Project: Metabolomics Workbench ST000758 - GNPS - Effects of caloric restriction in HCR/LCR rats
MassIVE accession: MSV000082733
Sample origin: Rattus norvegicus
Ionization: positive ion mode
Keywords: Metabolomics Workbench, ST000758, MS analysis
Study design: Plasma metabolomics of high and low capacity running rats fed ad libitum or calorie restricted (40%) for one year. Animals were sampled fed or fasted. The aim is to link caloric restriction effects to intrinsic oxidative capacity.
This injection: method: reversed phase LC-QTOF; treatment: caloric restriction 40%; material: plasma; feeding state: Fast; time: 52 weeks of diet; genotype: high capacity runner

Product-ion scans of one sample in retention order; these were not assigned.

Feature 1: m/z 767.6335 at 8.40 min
Peak|m/z|I
1|767.6437|100
2|398.3869|34
3|397.3822|23
4|494.3932|9
5|578.5247|9
6|468.3781|8
7|493.3873|5
8|467.3726|4
9|732.5963|3
10|370.3553|3

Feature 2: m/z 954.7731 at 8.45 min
Peak|m/z|I
1|954.7756|100
2|577.5186|55
3|901.7323|50
4|919.7334|36
5|603.5334|16
6|663.4979|8
7|637.4831|7
8|489.3549|5
9|575.5043|4
10|601.5200|4

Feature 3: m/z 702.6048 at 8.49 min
Peak|m/z|I
1|369.3516|100
2|370.3561|88
3|685.5536|46
4|333.2065|40
5|334.2099|26
6|317.2117|24
7|371.3603|21
8|372.3586|17
9|161.1309|8
10|147.1181|7

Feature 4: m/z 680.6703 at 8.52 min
Peak|m/z|I
1|369.3511|100
2|663.4543|63
3|663.5697|61
4|680.6624|40
5|295.2281|23
6|607.3936|22
7|551.3289|18
8|495.2647|18
9|277.2148|7
10|370.3571|4

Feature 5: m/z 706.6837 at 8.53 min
Peak|m/z|I
1|706.6838|100
2|370.3547|46
3|369.3520|38
4|689.5752|12
5|59.0626|12
6|371.3570|11
7|630.6228|7
8|320.2278|6
9|688.5773|6
10|337.2373|6

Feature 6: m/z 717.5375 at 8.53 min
Peak|m/z|I
1|717.5447|100
2|369.3532|16
3|349.2027|10
4|699.5248|6
5|370.3625|4
6|397.3755|4
7|184.0724|4
8|383.3693|4
9|331.1843|3
10|682.5239|3

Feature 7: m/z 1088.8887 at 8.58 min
Peak|m/z|I
1|369.3514|100
2|698.6073|96
3|663.5685|24
4|1088.8794|18
5|295.2260|15

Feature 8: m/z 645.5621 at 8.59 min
Peak|m/z|I
1|645.5526|100
2|369.3520|51
3|367.3352|11
4|370.3526|6
5|257.2304|5
6|229.1954|4
7|277.2083|4
8|147.1151|3
9|259.2411|3
10|627.5504|2

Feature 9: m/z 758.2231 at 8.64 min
Peak|m/z|I
1|758.2210|100
2|281.0504|12
3|503.1075|12
4|429.0874|8
5|341.0194|6
6|355.0701|5
7|415.0365|4
8|184.0734|3
9|221.0841|3
10|299.0610|3

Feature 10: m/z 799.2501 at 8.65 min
Peak|m/z|I
1|799.2515|100
2|391.2843|31
3|392.2884|31
4|149.0230|12
5|59.0636|7
6|369.3512|5
7|167.0330|4
8|279.1628|3
9|150.0222|3
10|261.1490|3

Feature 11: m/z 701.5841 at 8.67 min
Peak|m/z|I
1|333.2026|100
2|369.3515|92
3|370.3567|42
4|666.5922|31
5|371.3592|30
6|372.3623|11
7|295.2274|10
8|383.3654|9
9|277.2200|8
10|296.2285|7

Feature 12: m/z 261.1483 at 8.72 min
Peak|m/z|I
1|98.9771|100
2|99.9789|53
3|177.0101|45
4|160.0020|29
5|158.9964|19
6|201.0286|12
7|159.0359|11
8|141.0038|10
9|140.0000|10
10|160.0422|5

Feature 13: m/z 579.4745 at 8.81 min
Peak|m/z|I
1|579.4746|100
2|561.4709|23
3|505.5431|10
4|561.4503|10
5|562.5493|8
6|369.3529|7
7|395.3278|7
8|544.5013|6
9|253.2519|4
10|367.3474|3

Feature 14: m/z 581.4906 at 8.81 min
Peak|m/z|I
1|369.3514|100
2|581.4969|61
3|564.5696|15
4|563.4915|11
5|563.4703|10
6|355.2642|8
7|564.6226|8
8|564.4707|8
9|243.2094|7
10|377.3790|6

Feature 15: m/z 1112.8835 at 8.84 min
Peak|m/z|I
1|369.3514|100
2|722.6047|69
3|1112.8778|22
4|687.5694|9
5|301.2170|6
6|705.5783|6
7|337.2366|6
8|721.5944|5
9|319.2252|5
10|415.2109|4

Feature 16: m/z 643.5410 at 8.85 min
Peak|m/z|I
1|608.5693|100
2|342.3094|33
3|643.5404|32
4|369.3502|29
5|341.3062|24
6|275.2025|5

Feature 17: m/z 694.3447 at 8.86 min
Peak|m/z|I
1|579.5337|100
2|369.3525|73
3|677.5497|10
4|367.3440|7
5|309.2029|6

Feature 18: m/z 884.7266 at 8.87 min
Peak|m/z|I
1|884.7200|100
2|867.7049|30
3|849.6995|30
4|549.4879|10
5|613.4799|8
6|573.4888|8
7|587.4683|7
8|547.4719|7
9|575.5019|6
10|593.4589|3

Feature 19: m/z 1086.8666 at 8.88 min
Peak|m/z|I
1|369.3523|100
2|696.5925|60
3|1086.8685|44
4|679.5654|32
5|311.2223|21
6|293.2123|14
7|391.2855|5

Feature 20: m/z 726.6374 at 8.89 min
Peak|m/z|I
1|397.3823|100
2|726.6342|74
3|691.5999|13
4|369.3521|12
5|295.2271|8
6|370.3548|5
7|357.2055|5

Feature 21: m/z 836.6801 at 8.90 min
Peak|m/z|I
1|801.6982|100
2|369.3527|95
3|545.4557|36
4|573.4913|35
5|523.4812|30
6|783.6791|21
7|261.2194|15
8|801.6423|10
9|685.5654|10
10|317.2075|8

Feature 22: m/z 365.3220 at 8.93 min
Peak|m/z|I
1|365.3219|100
2|159.1219|7
3|81.0716|5
4|119.0867|4
5|253.1910|4
6|199.1449|3
7|173.1314|3
8|295.2385|3
9|225.1608|2
10|219.2157|2

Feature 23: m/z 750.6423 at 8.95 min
Peak|m/z|I
1|397.3821|100
2|369.3515|29
3|633.6410|18
4|709.3823|16
5|715.5984|15
6|88.1138|11
7|733.6216|7
8|651.6486|7
9|370.3613|7
10|319.2260|6

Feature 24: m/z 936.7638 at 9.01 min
Peak|m/z|I
1|936.7562|100
2|901.7278|70
3|575.5025|35
4|601.5198|20
5|599.5018|15
6|621.4915|9
7|645.4884|4
8|919.7383|3

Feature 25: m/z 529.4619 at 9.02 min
Peak|m/z|I
1|529.4622|100
2|487.4508|15
3|235.1691|11
4|219.1716|10
5|259.1658|10
6|417.3376|9
7|221.1130|7
8|203.1069|5
9|161.0946|5
10|217.1622|4

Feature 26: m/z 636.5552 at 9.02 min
Peak|m/z|I
1|529.4619|100
2|473.3983|39
3|545.4578|39
4|203.1088|28
5|161.0972|24
6|636.5465|21
7|546.4698|14
8|275.1633|13
9|276.1677|11
10|369.3485|7

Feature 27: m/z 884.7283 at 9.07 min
Peak|m/z|I
1|867.7050|100
2|884.7269|81
3|611.4655|34
4|575.5048|20
5|587.4664|13
6|573.4868|10
7|589.4816|9
8|849.7159|7
9|277.2184|5
10|613.4904|5

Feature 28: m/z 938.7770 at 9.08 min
Peak|m/z|I
1|903.7418|100
2|938.7714|89
3|601.5180|11
4|576.5051|11
5|577.5085|10
6|575.5023|9
7|647.5016|6
8|623.5007|6
9|599.5059|5
10|621.4837|5

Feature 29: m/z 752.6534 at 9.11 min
Peak|m/z|I
1|88.1136|100
2|711.3800|83
3|369.3527|52
4|398.3901|24
5|397.3818|20
6|370.3567|19
7|89.1168|13
8|74.0979|10
9|647.6653|10
10|371.3623|10

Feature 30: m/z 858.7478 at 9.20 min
Peak|m/z|I
1|841.7188|100
2|184.0762|76
3|793.5708|71
4|823.7053|62
5|841.7457|61
6|841.6909|50
7|599.5092|47
8|369.3501|34
9|523.4975|31
10|573.4813|30

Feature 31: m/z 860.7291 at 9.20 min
Peak|m/z|I
1|843.7054|100
2|860.7258|78
3|587.4665|30
4|549.4863|22
5|589.4820|21
6|615.4976|17
7|561.4523|13
8|277.2172|12

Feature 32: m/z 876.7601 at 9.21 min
Peak|m/z|I
1|841.7252|100
2|876.7590|64
3|563.5036|20
4|599.5010|13
5|369.3523|9
6|559.4709|8
7|823.7241|5
8|585.4851|5
9|261.2230|5

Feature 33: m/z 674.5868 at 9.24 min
Peak|m/z|I
1|639.6212|100
2|674.5837|23
3|359.3449|18
4|371.3589|10
5|370.3543|10
6|372.3607|4

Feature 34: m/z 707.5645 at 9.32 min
Peak|m/z|I
1|370.3559|100
2|369.3521|77
3|672.5789|34
4|368.3392|7
5|367.3362|6
6|303.2323|5

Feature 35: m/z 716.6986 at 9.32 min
Peak|m/z|I
1|716.6923|100
2|59.0626|21
3|699.5823|7
4|369.3535|6
5|370.3609|6
6|383.3679|5
7|381.3488|5
8|699.5527|5
9|681.5830|2
10|397.3775|2

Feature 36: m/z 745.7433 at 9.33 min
Peak|m/z|I
1|745.7414|100
2|88.1134|96
3|687.5655|7
4|59.0630|7
5|384.3718|4
6|383.3720|4

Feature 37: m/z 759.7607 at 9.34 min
Peak|m/z|I
1|102.1286|100
2|759.7584|84
3|184.0740|55
4|185.0767|11
5|369.3456|7
6|699.5665|7
7|370.3603|6

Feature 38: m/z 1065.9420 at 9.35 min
Peak|m/z|I
1|391.2841|100
2|640.6274|75
3|675.6628|25
4|401.1927|16
5|149.0231|12
6|279.1587|7
7|687.5603|5
8|360.3519|5
9|1005.7635|4
10|167.0351|4

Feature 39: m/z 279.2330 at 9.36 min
Peak|m/z|I
1|98.9764|100
2|158.9968|60
3|149.0237|47
4|279.2324|43
5|159.0335|41
6|201.0460|26
7|219.0559|18
8|177.0073|15
9|81.0716|12
10|67.0559|9

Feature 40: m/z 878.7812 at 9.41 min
Peak|m/z|I
1|843.7454|100
2|573.4880|25
3|587.5054|23
4|565.5156|18
5|261.2235|14
6|369.3501|12
7|825.7305|11
8|565.5381|7
9|370.3537|7
10|243.2144|5

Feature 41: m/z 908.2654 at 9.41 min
Peak|m/z|I
1|908.2554|100
2|429.0866|7
3|355.0725|6
4|431.0888|6
5|430.0913|4
6|357.0705|3
7|356.0684|2
8|221.0852|2
9|872.7746|2
10|341.0159|2

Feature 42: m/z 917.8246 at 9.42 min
Peak|m/z|I
1|882.7628|100
2|600.5045|11
3|604.5384|9
4|598.4907|5
5|864.7544|5
6|603.5326|5
7|599.5030|5

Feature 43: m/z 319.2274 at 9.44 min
Peak|m/z|I
1|319.2303|100
2|301.2189|46
3|283.2075|21
4|151.1132|21
5|191.1441|17
6|161.0966|16
7|121.0662|15
8|217.1615|14
9|163.1124|14
10|119.0836|10

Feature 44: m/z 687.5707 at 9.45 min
Peak|m/z|I
1|687.5638|100
2|369.3515|82
3|319.2266|29
4|301.2157|4

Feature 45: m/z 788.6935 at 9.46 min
Peak|m/z|I
1|788.6854|100
2|102.1286|22
3|184.0723|5
4|575.5053|2
5|489.3932|2
6|491.4145|2
7|515.4033|1
8|771.6306|1
9|601.5182|1

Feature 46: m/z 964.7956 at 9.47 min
Peak|m/z|I
1|964.7877|100
2|929.7564|58
3|603.5333|56
4|947.7776|10
5|647.5013|9
6|309.2228|4
7|601.5203|3
8|339.2872|3
9|627.5278|3
10|625.5247|3

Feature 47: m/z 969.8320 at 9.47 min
Peak|m/z|I
1|969.8330|100
2|184.0732|12
3|934.7872|5
4|685.5615|3
5|951.8531|1
6|934.7563|1
7|633.6434|1
8|934.8345|1
9|685.5371|1
10|264.2723|1

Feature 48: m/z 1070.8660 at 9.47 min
Peak|m/z|I
1|663.5696|100
2|369.3510|65
3|295.2267|46
4|1070.8707|19
5|680.5966|13
6|277.2156|9

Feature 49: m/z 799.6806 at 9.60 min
Peak|m/z|I
1|799.6760|100
2|392.2870|93
3|391.2843|81
4|149.0219|30
5|737.5792|13
6|279.1608|13
7|184.0732|9
8|167.0321|8
9|261.1475|8
10|150.0298|7

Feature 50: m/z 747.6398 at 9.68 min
Peak|m/z|I
1|747.6370|100
2|709.5557|31
3|711.5616|14
4|341.2117|8
5|59.0623|8
6|687.5740|5
7|369.3501|3
8|689.5856|2
9|370.3543|2
10|691.4094|2

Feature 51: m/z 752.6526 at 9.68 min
Peak|m/z|I
1|623.5016|100
2|679.5609|54
3|567.4398|37
4|353.2104|32
5|88.1135|30
6|297.1483|27
7|241.0866|22
8|511.3796|17
9|199.0750|7
10|255.1377|7

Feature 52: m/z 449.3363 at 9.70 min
Peak|m/z|I
1|449.3412|100
2|59.0628|90

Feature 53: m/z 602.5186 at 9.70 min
Peak|m/z|I
1|602.5193|100
2|88.1128|79
3|584.4750|11
4|434.9837|5

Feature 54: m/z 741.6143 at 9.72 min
Peak|m/z|I
1|741.6091|100
2|370.3554|44
3|369.3495|37
4|695.5714|6
5|706.6285|3
6|161.1327|2
7|345.2433|2
8|664.5826|2

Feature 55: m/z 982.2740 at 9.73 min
Peak|m/z|I
1|982.2751|100
2|964.7281|84
3|965.7263|43
4|964.7742|25
5|291.2318|19
6|505.0951|11
7|656.4893|10
8|655.4883|9
9|292.2407|8
10|657.4876|8

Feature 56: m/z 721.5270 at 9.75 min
Peak|m/z|I
1|685.5552|100
2|721.5328|80
3|59.0631|17
4|317.2097|14
5|369.3557|9
6|580.5420|7
7|370.3561|6

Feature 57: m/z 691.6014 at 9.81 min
Peak|m/z|I
1|691.5987|100
2|397.3841|56
3|295.2277|18
4|369.3525|17
5|323.2595|9
6|277.2179|8
7|370.3547|6
8|305.2500|4
9|371.3623|3
10|135.1177|2

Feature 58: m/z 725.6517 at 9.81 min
Peak|m/z|I
1|725.6494|100
2|370.3573|57
3|369.3505|53
4|648.5775|26
5|368.3408|14
6|367.3371|8
7|59.0627|7
8|273.2571|3

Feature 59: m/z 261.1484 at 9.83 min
Peak|m/z|I
1|98.9758|100
2|160.0027|40
3|99.9852|32
4|159.0297|16
5|177.0073|16
6|177.0411|13
7|158.9949|12
8|141.0396|11
9|139.9984|11
10|160.0386|9

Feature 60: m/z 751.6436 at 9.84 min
Peak|m/z|I
1|88.1134|100
2|89.1159|11
3|369.3515|4
4|59.0637|4
5|749.2635|4
6|716.7246|4

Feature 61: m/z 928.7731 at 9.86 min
Peak|m/z|I
1|911.8095|100
2|835.5322|36
3|627.5391|28
4|893.7739|23
5|369.3550|20
6|911.7266|17
7|849.5476|17
8|599.5137|17
9|893.6292|15
10|925.8483|14

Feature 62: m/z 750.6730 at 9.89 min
Peak|m/z|I
1|750.6736|100
2|88.1128|21
3|369.3486|3
4|748.2533|1
5|733.7002|1
6|397.3858|1
7|715.6899|1

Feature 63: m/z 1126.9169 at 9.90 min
Peak|m/z|I
1|1126.9240|100
2|871.7365|23
3|577.5169|19
4|615.4938|8
5|589.4809|7
6|631.4967|6
7|605.4807|6
8|853.7277|5
9|723.5295|5
10|166.0959|3

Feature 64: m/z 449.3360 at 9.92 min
Peak|m/z|I
1|59.0631|100

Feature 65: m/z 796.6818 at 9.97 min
Peak|m/z|I
1|796.6769|100
2|369.3516|77
3|779.6541|13
4|523.4597|9
5|779.6231|9
6|779.6786|8
7|371.3571|5

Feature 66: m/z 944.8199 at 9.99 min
Peak|m/z|I
1|927.7896|100
2|599.5001|99
3|623.5029|57
4|647.5029|36
5|909.7947|29
6|625.5178|28
7|369.3514|22
8|370.3550|18
9|633.5768|15
10|617.5126|13

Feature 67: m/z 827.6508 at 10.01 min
Peak|m/z|I
1|827.6425|100
2|369.3513|53
3|184.0713|15
4|771.5984|15
5|459.3084|9
6|810.7654|7
7|767.5399|5
8|542.4971|5
9|370.3451|5
10|367.3337|5

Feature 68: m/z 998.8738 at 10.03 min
Peak|m/z|I
1|963.8390|100
2|998.8695|58
3|685.6069|14
4|369.3504|11
5|597.4843|11
6|981.7242|7
7|963.7650|4
8|595.4684|4

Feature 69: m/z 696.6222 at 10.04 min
Peak|m/z|I
1|383.3677|100
2|696.6238|65
3|369.3514|63
4|381.3523|23
5|367.3411|9
6|647.5726|8
7|581.5405|7
8|581.5227|7
9|661.5936|6
10|297.2497|6

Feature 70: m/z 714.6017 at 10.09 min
Peak|m/z|I
1|369.3506|100
2|714.5936|72
3|367.3330|13
4|385.3446|8

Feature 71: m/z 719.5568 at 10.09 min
Peak|m/z|I
1|719.5615|100
2|563.4385|40
3|369.3521|22
4|619.4628|17
5|645.6790|14
6|645.6994|9
7|702.5820|9
8|370.3533|8
9|574.4782|7
10|519.4039|7

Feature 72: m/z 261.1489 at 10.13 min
Peak|m/z|I
1|98.9765|100
2|158.9967|39
3|201.0256|23
4|201.0587|23
5|99.9781|22
6|141.0028|21
7|160.0360|20
8|159.0488|16
9|201.0657|14
10|140.0009|11

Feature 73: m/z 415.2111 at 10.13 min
Peak|m/z|I
1|415.2155|100
2|119.0859|58
3|102.1308|29
4|88.1149|24
5|151.0743|16
6|103.1324|14
7|135.0794|13
8|398.2989|11
9|205.1194|8

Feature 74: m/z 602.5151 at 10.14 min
Peak|m/z|I
1|602.5213|100
2|88.1129|72
3|262.2496|20
4|360.2698|9

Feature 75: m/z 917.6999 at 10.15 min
Peak|m/z|I
1|917.6935|100
2|88.1136|12
3|840.4980|3
4|658.5682|2
5|102.1299|2
6|369.3516|2
7|549.3408|1
8|89.1153|1
9|604.5273|1
10|579.5290|1

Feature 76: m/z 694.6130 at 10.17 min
Peak|m/z|I
1|694.6109|100
2|579.5319|45
3|677.5794|19
4|457.3658|11
5|417.3364|6
6|265.2535|4
7|219.1367|4
8|471.3813|4
9|153.0909|4
10|191.1813|3

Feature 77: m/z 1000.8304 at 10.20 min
Peak|m/z|I
1|965.8464|100
2|369.3509|22
3|687.6278|9
4|599.5025|8
5|597.4841|5
6|947.8348|5
7|685.6169|5

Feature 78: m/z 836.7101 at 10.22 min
Peak|m/z|I
1|369.3503|100
2|367.3368|19
3|647.5776|19
4|577.5069|12
5|563.4888|9
6|576.5016|8
7|562.4886|6
8|537.4782|6
9|538.4955|5
10|549.4878|4

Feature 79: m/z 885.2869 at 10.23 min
Peak|m/z|I
1|885.2897|100
2|580.8285|38
3|612.8840|21
4|581.8347|21
5|613.8920|10
6|866.8361|4
7|579.8189|3
8|611.8779|2
9|582.8376|2

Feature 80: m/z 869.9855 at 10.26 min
Peak|m/z|I
1|551.5007|100
2|782.5649|48
3|509.4666|38
4|575.5058|14
5|535.4694|13
6|102.1294|6

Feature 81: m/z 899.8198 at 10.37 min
Peak|m/z|I
1|882.7599|100
2|578.5212|95
3|602.5212|84
4|600.5052|75
5|626.5205|65
6|577.5179|54
7|601.5173|44
8|576.5047|43
9|599.5004|39
10|625.5176|27

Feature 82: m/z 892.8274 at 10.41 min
Peak|m/z|I
1|892.8190|100
2|857.7043|15
3|88.1131|12
4|827.6632|10
5|845.6785|5
6|845.6502|3
7|875.7225|3
8|577.5176|3
9|575.3820|2
10|593.3894|2

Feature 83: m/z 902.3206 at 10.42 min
Peak|m/z|I
1|602.5192|100
2|603.5277|50
3|604.5381|48
4|902.3210|40
5|601.5187|37
6|597.8620|18
7|605.5428|12
8|884.7795|11
9|613.8909|11
10|369.3509|10

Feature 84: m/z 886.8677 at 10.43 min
Peak|m/z|I
1|868.8484|100
2|589.5174|57
3|601.5151|40
4|575.4987|34
5|599.5034|34
6|577.5135|33
7|869.7552|30
8|587.5026|21
9|612.6070|18
10|603.5270|15

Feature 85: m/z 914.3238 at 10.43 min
Peak|m/z|I
1|914.3251|100
2|610.8729|58
3|609.8669|52
4|611.8792|45
5|612.8853|28
6|613.8911|12
7|608.8610|6

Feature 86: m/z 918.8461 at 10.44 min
Peak|m/z|I
1|613.8901|100
2|614.8961|37
3|612.8852|14

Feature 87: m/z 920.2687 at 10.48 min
Peak|m/z|I
1|615.8974|100
2|614.8946|94
3|613.8917|47
4|616.9026|8
5|612.8833|4

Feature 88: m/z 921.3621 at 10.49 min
Peak|m/z|I
1|615.8984|100
2|616.9012|89
3|614.8948|62
4|613.8911|18

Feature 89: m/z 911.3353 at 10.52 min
Peak|m/z|I
1|607.8536|100
2|608.8600|93
3|606.8464|76
4|609.8645|73
5|610.8711|51
6|611.8774|37
7|612.8845|23
8|613.8926|10
9|601.5172|8
10|603.5300|7

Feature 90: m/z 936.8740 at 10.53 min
Peak|m/z|I
1|632.6337|100
2|936.8698|28
3|264.2683|11
4|918.8613|9
5|614.6219|8

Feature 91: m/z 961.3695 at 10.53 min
Peak|m/z|I
1|879.7478|100
2|943.8033|84
3|59.0628|84
4|632.6542|75
5|926.7780|56
6|901.3372|51
7|102.1305|44
8|613.8923|43
9|944.7915|37
10|264.2653|30

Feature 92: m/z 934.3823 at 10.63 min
Peak|m/z|I
1|934.3826|100
2|629.9194|45
3|613.8929|20
4|102.1285|14
5|630.9211|8
6|628.9111|6
7|931.7596|3
8|614.9053|3
9|612.8878|2
10|915.8755|2

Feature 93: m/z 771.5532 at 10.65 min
Peak|m/z|I
1|771.5532|100
2|343.1947|47
3|369.3530|14
4|753.8035|3
5|769.0630|3
6|361.2033|3
7|403.2292|2
8|161.1316|2

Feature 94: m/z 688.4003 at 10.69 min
Peak|m/z|I
1|369.3528|100
2|370.3569|26
3|384.3690|8
4|548.4016|8
5|259.2443|7
6|287.1993|5
7|177.1612|5
8|671.4628|4

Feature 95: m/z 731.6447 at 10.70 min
Peak|m/z|I
1|731.6428|100
2|59.0631|26
3|713.7545|15
4|370.3553|8
5|385.3655|6
6|369.3510|5
7|383.3694|5
8|349.2015|2
9|184.0691|1
10|672.5696|1

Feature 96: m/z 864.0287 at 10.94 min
Peak|m/z|I
1|564.5401|100
2|563.5355|46
3|566.5562|32
4|846.8020|23
5|590.5609|17
6|565.5557|15
7|604.5345|14
8|562.5199|11
9|589.5543|9
10|603.5332|6

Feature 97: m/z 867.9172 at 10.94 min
Peak|m/z|I
1|580.5361|100
2|579.5325|75
3|582.1147|7
4|865.0303|4

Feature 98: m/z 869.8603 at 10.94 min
Peak|m/z|I
1|581.5402|100
2|582.5432|78
3|580.5370|56
4|579.5330|15

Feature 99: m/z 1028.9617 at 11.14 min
Peak|m/z|I
1|1028.9540|100
2|635.9391|12
3|88.1130|11
4|636.9464|7
5|634.9331|5
6|369.3499|1
7|761.0259|1
8|1012.0202|1
9|762.0153|1
10|1011.7361|1

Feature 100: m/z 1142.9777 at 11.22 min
Peak|m/z|I
1|445.3665|100
2|1142.9678|85
3|1125.9464|71
4|1107.9324|31
5|429.3728|22
6|369.3513|20
7|1089.9045|8
8|739.5782|7
9|1124.9556|6
10|307.3000|6

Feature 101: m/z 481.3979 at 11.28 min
Peak|m/z|I
1|88.1152|100
2|481.4034|97
3|256.9939|65
4|89.1197|58
5|413.2660|23
6|300.9910|20
7|275.0150|19
8|226.0377|17
9|102.1301|16
10|464.3866|12

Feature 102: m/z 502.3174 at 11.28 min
Peak|m/z|I
1|502.3199|100
2|88.1135|43
3|485.3375|11
4|369.3534|6
5|359.2086|4
6|247.2051|3
7|467.4050|2

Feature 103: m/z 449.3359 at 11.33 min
Peak|m/z|I
1|449.3364|100
2|59.0622|65
3|102.1272|8
4|386.3563|6

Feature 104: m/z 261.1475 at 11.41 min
Peak|m/z|I
1|98.9766|100
2|160.0005|26
3|88.1156|26
4|99.9797|24
5|201.0263|24
6|140.0032|23
7|158.9973|20
8|261.1485|19
9|180.9714|18
10|141.0068|16

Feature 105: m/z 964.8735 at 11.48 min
Peak|m/z|I
1|964.8878|100
2|369.3505|40
3|947.8370|12
4|691.6509|7
5|662.6064|3
6|690.6422|3
7|580.5450|3
8|947.7959|3
9|663.5710|3
10|581.5280|2

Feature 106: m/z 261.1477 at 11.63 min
Peak|m/z|I
1|98.9766|100
2|158.9966|41
3|159.0360|28
4|201.0659|27
5|139.9996|24
6|54.9913|21
7|160.0333|20
8|159.9651|16
9|159.9975|16
10|88.1158|12

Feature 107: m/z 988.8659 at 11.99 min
Peak|m/z|I
1|988.8653|100
2|369.3515|67
3|687.5713|34
4|564.4792|7
5|704.5966|5

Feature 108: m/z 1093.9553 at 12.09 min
Peak|m/z|I
1|1093.9500|100
2|429.3724|41
3|725.6085|19
4|369.3519|18
5|1028.8378|5
6|998.7830|3
7|553.5003|3
8|1058.8795|2
9|625.5204|2
10|279.2313|2

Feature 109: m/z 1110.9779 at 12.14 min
Peak|m/z|I
1|1093.9475|100
2|429.3712|43
3|1110.9711|34
4|725.6055|24
5|369.3504|19
6|553.4979|4
7|430.3754|4

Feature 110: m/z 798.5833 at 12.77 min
Peak|m/z|I
1|391.2838|100
2|798.5824|20
3|149.0228|18
4|279.1603|7
5|167.0339|6
6|261.1486|4

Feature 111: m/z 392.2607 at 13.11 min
Peak|m/z|I
1|149.0234|100
2|150.0267|49
3|167.0340|14
4|280.1630|7
5|168.0373|7

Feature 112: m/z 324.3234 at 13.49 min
Peak|m/z|I
1|324.3260|100
2|237.0831|18
3|195.0353|16
4|116.9673|6
5|88.1135|4
6|307.2645|4
7|102.1287|4
8|263.9876|3
9|98.9776|3
10|247.2434|2

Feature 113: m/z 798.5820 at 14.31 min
Peak|m/z|I
1|391.2837|100
2|149.0229|19
3|798.5868|14
4|279.1592|9
5|167.0338|7

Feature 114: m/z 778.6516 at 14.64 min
Peak|m/z|I
1|743.6210|100
2|778.6576|85
3|761.6317|30
4|491.3404|19
5|473.3295|15
6|221.0479|12
7|237.0423|9
8|725.6067|6
9|731.5834|5
10|489.3239|5

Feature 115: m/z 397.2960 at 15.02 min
Peak|m/z|I
1|149.0230|100
2|150.0274|82
3|379.3024|79
4|256.9651|78
5|380.2127|63
6|234.9638|49
7|173.0428|48
8|276.9481|43
9|294.9686|37
10|339.1554|35

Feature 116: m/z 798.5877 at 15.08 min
Peak|m/z|I
1|391.2841|100
2|149.0232|20
3|798.5827|12
4|279.1572|9
5|167.0341|7

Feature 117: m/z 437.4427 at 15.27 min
Peak|m/z|I
1|88.1134|100
2|256.9645|95
3|437.4463|58
4|274.9738|34
5|350.3450|21
6|316.9850|11
7|377.1876|11
8|377.0419|10
9|420.3182|9
10|420.3405|9

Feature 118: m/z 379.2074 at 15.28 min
Peak|m/z|I
1|214.9548|100
2|149.0234|60
3|258.9644|54
4|256.9994|45
5|256.9633|34
6|319.0071|30
7|232.9637|29
8|275.0131|20
9|102.1283|19
10|172.9402|18
